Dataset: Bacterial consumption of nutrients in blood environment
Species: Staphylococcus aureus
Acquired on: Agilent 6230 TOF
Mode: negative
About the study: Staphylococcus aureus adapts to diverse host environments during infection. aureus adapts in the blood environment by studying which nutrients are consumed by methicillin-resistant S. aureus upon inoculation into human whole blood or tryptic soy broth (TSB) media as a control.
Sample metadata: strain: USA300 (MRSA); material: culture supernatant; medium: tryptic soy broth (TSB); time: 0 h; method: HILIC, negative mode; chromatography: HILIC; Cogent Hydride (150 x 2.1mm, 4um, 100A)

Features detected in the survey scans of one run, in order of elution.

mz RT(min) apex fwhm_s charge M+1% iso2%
479.258 4.48 3.5e4 56 1 36 -
604.272 4.48 3.2e4 25 - - -
235.106 4.48 3.0e4 39 - - -
339.167 4.48 2.0e4 8 - - -
361.107 4.48 1.7e4 36 - - -
407.174 4.48 1.7e4 10 - - -
331.176 4.48 1.5e4 7 - - -
458.193 4.48 1.4e4 21 - - -
478.212 4.48 1.3e4 29 - - -
405.193 4.48 1.1e4 6 - - -
586.288 4.48 9.5e3 6 - - -
328.122 4.48 8.8e3 7 - - -
739.196 4.48 7.3e3 7 - - -
574.328 4.49 2.0e4 49 1 39 -
294.053 4.49 1.9e4 54 - - -
443.242 4.49 1.7e4 20 - - -
436.232 4.49 1.7e4 22 - - -
585.268 4.49 1.2e4 10 - - -
511.288 4.49 1.0e4 28 - - -
476.253 4.49 8.7e3 12 - - -
509.241 4.49 8.7e3 14 - - -
597.281 4.49 8.5e3 7 - - -
576.317 4.49 8.0e3 39 - - -
226.070 4.49 7.8e3 26 - - -
592.269 4.49 6.5e3 8 - - -
381.191 4.51 2.9e4 25 - - -
273.140 4.51 2.2e4 11 - - -
481.244 4.51 1.7e4 16 - - -
472.196 4.51 1.7e4 27 - - -
342.156 4.51 1.2e4 5 - - -
573.309 4.51 1.2e4 6 - - -
456.241 4.51 1.1e4 5 - - -
130.086 4.51 9.9e3 37 - - -
423.202 4.51 8.9e3 12 - - -
340.108 4.51 8.5e3 18 - - -
461.088 4.51 8.2e3 10 - - -
598.288 4.51 8.1e3 31 - - -
564.301 4.51 6.5e3 5 - - -
279.101 4.53 3.6e4 30 - - -
349.097 4.53 3.1e4 65 - - -
421.213 4.53 2.2e4 11 - - -
374.133 4.53 2.0e4 14 - - -
449.060 4.53 1.5e4 11 - - -
374.197 4.53 1.5e4 11 - - -
866.358 4.53 1.4e4 17 1 59 -
717.214 4.53 1.3e4 16 - - -
441.188 4.53 1.2e4 14 - - -
256.070 4.53 1.1e4 4 - - -
605.290 4.53 1.1e4 6 - - -
413.234 4.53 9.5e3 17 - - -
236.101 4.53 8.4e3 7 - - -
618.307 4.53 7.9e3 27 - - -
258.069 4.53 7.7e3 15 - - -
176.091 4.53 6.9e3 20 - - -
499.185 4.54 4.1e4 17 1 30 -
459.090 4.54 2.2e4 4 - - -
339.158 4.54 2.0e4 6 - - -
453.102 4.54 1.7e4 12 - - -
593.227 4.54 1.7e4 17 - - -
383.163 4.54 1.6e4 16 - - -
537.107 4.54 1.4e4 12 - - -
521.172 4.54 1.3e4 14 - - -
348.165 4.54 1.3e4 7 - - -
511.233 4.54 1.3e4 24 - - -
781.399 4.54 1.2e4 15 1 63 -
443.631 4.54 1.2e4 13 - - -
696.351 4.54 1.2e4 11 - - -
451.061 4.54 1.1e4 11 - - -
527.077 4.54 1.0e4 12 - - -
440.170 4.54 9.5e3 7 - - -
464.215 4.54 8.3e3 12 - - -
473.062 4.54 8.3e3 6 - - -
92.927 4.54 7.6e3 18 - - -
332.152 4.54 7.4e3 7 - - -
486.216 4.54 7.4e3 6 - - -
932.234 4.56 2.2e4 12 1 44 -
434.154 4.56 1.7e4 48 - - -
954.217 4.56 9.5e3 13 - - -
968.006 4.56 7.9e3 73 - - -
307.084 4.56 7.6e3 7 - - -
641.305 4.56 6.9e3 8 - - -
888.270 4.58 5.0e4 13 1 44 19
910.252 4.58 3.7e4 11 1 41 18
248.050 4.59 1.1e4 30 - - -
384.027 4.59 1.0e4 11 - - -
512.226 4.59 7.2e3 8 - - -
351.137 4.61 3.0e4 7 - - -
482.236 4.61 2.9e4 11 - - -
691.239 4.61 2.8e4 14 1 35 -
713.217 4.61 1.3e4 13 - - -
446.214 4.61 1.3e4 6 - - -
533.219 4.61 9.6e3 19 - - -
520.265 4.61 8.8e3 15 - - -
515.223 4.61 8.6e3 17 - - -
503.220 4.61 8.4e3 7 - - -
611.308 4.61 8.0e3 7 - - -
496.241 4.63 2.5e4 10 - - -
335.143 4.63 2.2e4 13 - - -
504.189 4.63 2.1e4 12 - - -
532.223 4.63 1.9e4 10 - - -
597.294 4.63 1.6e4 10 - - -
180.972 4.63 1.5e4 70 - - -
514.215 4.63 1.2e4 6 - - -
758.249 4.63 1.2e4 5 - - -
366.014 4.63 1.1e4 7 - - -
595.287 4.63 1.1e4 12 - - -
753.237 4.63 1.1e4 16 - - -
449.138 4.63 1.0e4 10 - - -
593.295 4.63 9.0e3 5 - - -
775.218 4.63 8.0e3 11 - - -
512.221 4.63 7.7e3 9 - - -
607.320 4.64 4.3e4 10 1 38 -
567.288 4.64 2.8e4 11 1 42 -
502.208 4.64 2.4e4 9 - - -
469.215 4.64 2.2e4 9 1 34 -
692.367 4.64 2.0e4 9 - - -
447.208 4.64 1.9e4 6 - - -
266.107 4.64 1.9e4 4 - - -
498.233 4.64 1.8e4 12 - - -
518.202 4.64 1.5e4 6 - - -
669.216 4.64 1.3e4 5 - - -
662.260 4.64 1.0e4 6 - - -
494.233 4.64 9.7e3 25 - - -
510.232 4.64 7.6e3 10 - - -
585.259 4.64 7.4e3 8 - - -
236.022 4.68 4.4e4 6 - - -
371.125 4.68 3.4e4 11 - - -
415.187 4.68 1.7e4 5 - - -
484.222 4.68 7.8e3 13 - - -
677.354 4.68 6.9e3 8 - - -
372.140 4.69 1.2e4 13 - - -
234.988 4.69 1.1e4 14 - - -
725.142 4.71 1.8e4 12 - - -
311.099 4.71 1.5e4 7 - - -
405.202 4.71 9.9e3 10 - - -
197.961 4.71 6.6e3 12 - - -
150.041 4.71 6.3e3 7 - - -
398.158 4.72 1.9e4 27 - - -
490.185 4.72 1.5e4 25 - - -
186.017 4.72 1.4e4 10 - - -
348.164 4.72 1.3e4 6 - - -
319.113 4.72 9.0e3 8 - - -
184.020 4.72 7.0e3 6 - - -
703.158 4.74 4.8e4 12 1 30 -
632.298 4.74 4.1e4 8 - - -
357.128 4.74 3.2e4 6 - - -
495.300 4.74 1.8e4 14 - - -
472.231 4.74 1.5e4 9 - - -
404.204 4.74 1.2e4 12 - - -
299.095 4.74 8.3e3 6 - - -
440.120 4.76 5.1e4 15 - - -
389.121 4.76 2.9e4 10 - - -
365.106 4.76 2.6e4 4 - - -
339.168 4.76 2.3e4 13 - - -
472.180 4.76 2.2e4 9 - - -
442.184 4.76 1.9e4 10 - - -
386.132 4.77 2.0e4 4 - - -
335.086 4.77 1.9e4 34 - - -
432.147 4.77 1.4e4 10 - - -
1021.618 4.77 8.0e3 7 - - -
384.147 4.79 1.8e4 16 - - -
705.334 4.79 1.5e4 8 - - -
279.096 4.81 3.2e4 4 - - -
342.121 4.81 1.7e4 9 - - -
808.304 4.81 1.7e4 4 - - -
602.271 4.81 1.3e4 6 - - -
516.291 4.81 8.1e3 7 - - -
203.082 4.82 5.2e4 4 - - -
491.252 4.82 4.6e4 4 - - -
586.266 4.82 3.6e4 8 - - -
588.109 4.82 3.3e4 10 1 29 -
241.056 4.82 3.1e4 4 - - -
339.061 4.82 2.9e4 4 - - -
554.243 4.82 2.6e4 9 - - -
329.029 4.82 1.5e4 4 - - -
363.105 4.84 4.6e4 15 - - -
327.123 4.84 4.0e4 25 - - -
613.308 4.84 3.2e4 19 1 50 -
272.120 4.84 2.3e4 4 - - -
607.217 4.84 1.9e4 10 - - -
618.351 4.84 1.9e4 5 - - -
278.154 4.84 1.9e4 4 - - -
685.389 4.84 1.8e4 11 - - -
617.251 4.84 1.5e4 4 - - -
436.211 4.84 1.4e4 13 - - -
766.500 4.84 9.9e3 7 - - -
512.243 4.84 9.8e3 7 - - -
210.075 4.86 5.3e4 6 - - -
221.091 4.86 4.9e4 19 - - -
382.185 4.86 4.0e4 53 - - -
645.365 4.86 3.0e4 19 1 38 -
301.189 4.86 2.9e4 6 - - -
320.156 4.86 2.7e4 7 - - -
696.426 4.86 2.4e4 14 - - -
493.240 4.86 2.4e4 4 - - -
171.005 4.86 2.3e4 11 - - -
417.209 4.86 2.3e4 24 - - -
427.182 4.86 2.2e4 9 - - -
520.276 4.86 2.2e4 12 - - -
501.238 4.86 2.1e4 22 - - -
458.258 4.86 2.0e4 17 - - -
750.358 4.86 1.8e4 7 - - -
605.330 4.86 1.8e4 19 - - -
596.287 4.86 1.7e4 43 - - -
607.334 4.86 1.4e4 9 - - -
466.140 4.86 1.3e4 8 - - -
726.464 4.86 1.2e4 8 - - -
515.316 4.86 1.2e4 6 - - -
252.110 4.86 1.1e4 4 - - -
756.469 4.86 1.1e4 8 - - -
689.375 4.86 9.8e3 9 - - -
379.207 4.87 5.4e4 4 - - -
444.195 4.87 5.4e4 28 - - -
456.231 4.87 4.7e4 7 - - -
465.247 4.87 4.4e4 9 - - -
587.370 4.87 4.0e4 8 - - -
523.241 4.87 3.8e4 23 - - -
403.236 4.87 3.5e4 7 - - -
247.113 4.87 3.4e4 8 - - -
560.310 4.87 2.8e4 14 - - -
386.138 4.87 2.7e4 5 - - -
399.219 4.87 2.7e4 5 - - -
405.218 4.87 2.3e4 8 - - -
458.196 4.87 2.3e4 16 - - -
459.234 4.87 2.2e4 8 - - -
428.182 4.87 2.1e4 11 - - -
524.335 4.87 2.0e4 13 - - -
631.381 4.87 1.9e4 12 - - -
240.098 4.87 1.9e4 13 - - -
232.058 4.87 1.6e4 5 - - -
531.351 4.87 1.4e4 9 - - -
699.363 4.87 1.3e4 8 - - -
275.117 4.87 1.2e4 9 - - -
317.179 4.87 1.1e4 5 - - -
220.074 4.87 1.1e4 15 - - -
543.261 4.87 1.1e4 7 - - -
536.261 4.87 9.9e3 5 - - -
232.125 4.89 5.1e4 7 - - -
264.119 4.89 4.5e4 24 - - -
403.228 4.89 3.6e4 12 - - -
467.235 4.89 3.0e4 5 - - -
441.193 4.89 2.7e4 9 - - -
389.198 4.89 2.7e4 10 - - -
270.101 4.89 2.6e4 7 - - -
275.071 4.89 2.3e4 15 - - -
595.358 4.89 1.3e4 6 - - -
452.230 4.89 1.2e4 11 - - -
309.110 4.91 5.1e4 19 - - -
398.172 4.91 5.1e4 5 - - -
355.136 4.91 3.6e4 9 - - -
397.164 4.91 1.7e4 9 - - -
343.094 4.92 5.6e4 5 - - -
561.289 4.92 1.1e4 11 - - -
384.154 4.94 4.6e4 9 - - -
580.322 4.94 4.5e4 6 - - -
180.065 4.94 4.3e4 5 - - -
307.114 4.94 4.1e4 8 - - -
586.296 4.94 3.0e4 13 - - -
226.074 4.94 2.6e4 7 - - -
509.257 4.94 2.3e4 11 - - -
592.316 4.94 2.3e4 16 1 58 110
718.410 4.94 2.1e4 17 - - -
585.282 4.94 2.1e4 18 - - -
790.464 4.94 2.1e4 4 - - -
320.095 4.94 2.0e4 4 - - -
647.369 4.94 1.8e4 7 - - -
597.287 4.94 1.5e4 12 - - -
652.336 4.94 1.5e4 18 - - -
598.286 4.94 1.3e4 16 - - -
218.039 4.94 1.3e4 7 - - -
673.385 4.94 1.1e4 8 - - -
408.185 4.96 5.2e4 12 - - -
735.392 4.96 4.2e4 6 1 51 -
507.254 4.96 4.0e4 14 - - -
443.249 4.96 3.6e4 19 - - -
661.386 4.96 3.3e4 17 - - -
615.396 4.96 3.1e4 4 - - -
319.111 4.96 3.0e4 5 - - -
671.398 4.96 2.9e4 20 - - -
508.267 4.96 2.4e4 18 - - -
606.326 4.96 2.3e4 9 - - -
262.129 4.96 2.0e4 9 - - -
624.318 4.96 2.0e4 8 - - -
603.361 4.96 1.9e4 15 - - -
522.283 4.96 1.9e4 17 - - -
596.299 4.96 1.8e4 14 - - -
577.315 4.96 1.5e4 6 - - -
636.324 4.96 1.5e4 17 - - -
655.362 4.96 1.5e4 17 - - -
663.367 4.96 1.5e4 14 - - -
659.377 4.96 1.4e4 19 - - -
689.387 4.96 1.4e4 5 - - -
628.306 4.96 1.3e4 16 - - -
543.254 4.96 1.3e4 16 - - -
625.304 4.96 1.3e4 6 - - -
752.404 4.96 1.3e4 15 - - -
484.234 4.96 1.2e4 9 - - -
521.240 4.96 1.2e4 7 - - -
637.339 4.96 1.2e4 8 - - -
535.258 4.96 1.1e4 6 - - -
537.245 4.96 1.1e4 11 - - -
555.262 4.96 1.1e4 7 - - -
632.351 4.96 1.0e4 14 - - -
697.410 4.96 9.0e3 9 - - -
345.179 4.97 5.4e4 21 - - -
287.115 4.97 3.8e4 5 - - -
750.373 4.97 3.4e4 7 - - -
402.161 4.97 3.1e4 12 - - -
317.095 4.97 2.9e4 27 - - -
428.191 4.97 2.4e4 11 - - -
411.196 4.97 2.2e4 6 - - -
622.310 4.97 2.1e4 5 - - -
450.239 4.97 1.9e4 7 - - -
311.100 4.97 1.3e4 9 - - -
703.392 4.97 9.6e3 12 - - -
818.323 4.99 4.1e4 6 - - -
451.238 4.99 4.1e4 9 - - -
337.168 4.99 4.0e4 8 - - -
372.146 4.99 2.9e4 11 - - -
538.351 4.99 2.5e4 5 - - -
426.267 5.01 5.2e4 6 - - -
230.011 5.01 4.0e4 8 - - -
669.392 5.01 2.9e4 13 - - -
303.090 5.01 2.4e4 14 - - -
610.298 5.01 2.1e4 8 - - -
589.195 5.01 1.9e4 5 - - -
539.141 5.01 1.7e4 16 - - -
176.089 5.01 1.5e4 8 - - -
166.062 5.01 1.3e4 5 - - -
180.972 5.01 1.2e4 5 - - -
461.084 5.01 1.2e4 5 - - -
613.387 5.02 5.6e4 17 1 39 -
514.314 5.02 5.2e4 17 - - -
379.174 5.02 4.9e4 11 - - -
377.085 5.02 4.7e4 5 - - -
310.101 5.02 3.8e4 13 - - -
373.210 5.02 3.1e4 8 - - -
381.182 5.02 2.9e4 8 - - -
621.198 5.02 2.7e4 8 - - -
313.092 5.02 2.6e4 9 - - -
130.086 5.02 2.5e4 10 - - -
341.130 5.02 2.2e4 15 - - -
564.300 5.02 2.2e4 9 - - -
289.080 5.02 2.2e4 20 - - -
659.256 5.02 2.0e4 5 - - -
493.237 5.02 2.0e4 7 - - -
216.034 5.02 1.9e4 4 - - -
228.141 5.02 1.7e4 13 - - -
655.177 5.02 1.4e4 8 - - -
306.116 5.02 1.4e4 4 - - -
274.110 5.02 1.3e4 7 - - -
535.268 5.02 1.2e4 6 - - -
384.146 5.04 5.7e4 6 - - -
308.110 5.04 5.6e4 14 - - -
333.075 5.04 4.5e4 9 - - -
346.073 5.04 4.0e4 5 - - -
285.082 5.04 3.7e4 7 - - -
479.246 5.04 3.5e4 9 - - -
441.197 5.04 3.4e4 6 - - -
386.142 5.04 3.4e4 4 - - -
270.141 5.04 3.4e4 4 - - -
382.179 5.04 3.4e4 8 - - -
250.102 5.04 3.2e4 10 - - -
427.190 5.04 2.9e4 10 - - -
511.243 5.04 2.7e4 19 - - -
395.179 5.04 2.6e4 9 - - -
342.124 5.04 2.2e4 17 - - -
320.152 5.04 2.0e4 12 - - -
541.141 5.04 1.9e4 12 - - -
513.236 5.04 1.9e4 13 - - -
291.116 5.04 1.9e4 17 - - -
348.073 5.04 1.4e4 11 - - -
628.296 5.04 1.3e4 5 - - -
455.102 5.04 1.1e4 4 - - -
491.240 5.06 5.3e4 7 - - -
407.193 5.06 5.2e4 9 - - -
215.138 5.06 5.2e4 6 - - -
389.198 5.06 5.1e4 5 - - -
294.124 5.06 5.1e4 10 - - -
453.207 5.06 4.4e4 11 - - -
572.311 5.06 4.1e4 7 - - -
280.109 5.06 4.1e4 10 - - -
355.139 5.06 4.0e4 8 - - -
271.086 5.06 3.9e4 6 - - -
467.220 5.06 3.5e4 9 1 36 -
235.106 5.06 3.1e4 5 - - -
462.224 5.06 2.9e4 4 - - -
455.217 5.06 2.9e4 7 - - -
626.298 5.06 2.2e4 18 - - -
588.291 5.06 2.1e4 5 - - -
202.071 5.06 2.1e4 6 - - -
499.227 5.06 1.7e4 21 - - -
194.048 5.06 1.7e4 8 - - -
174.076 5.06 1.6e4 10 - - -
480.237 5.06 1.6e4 16 - - -
184.019 5.06 1.6e4 4 - - -
439.284 5.06 1.3e4 6 - - -
399.153 5.06 1.3e4 6 - - -
494.242 5.06 1.3e4 10 - - -
646.343 5.06 8.3e3 8 - - -
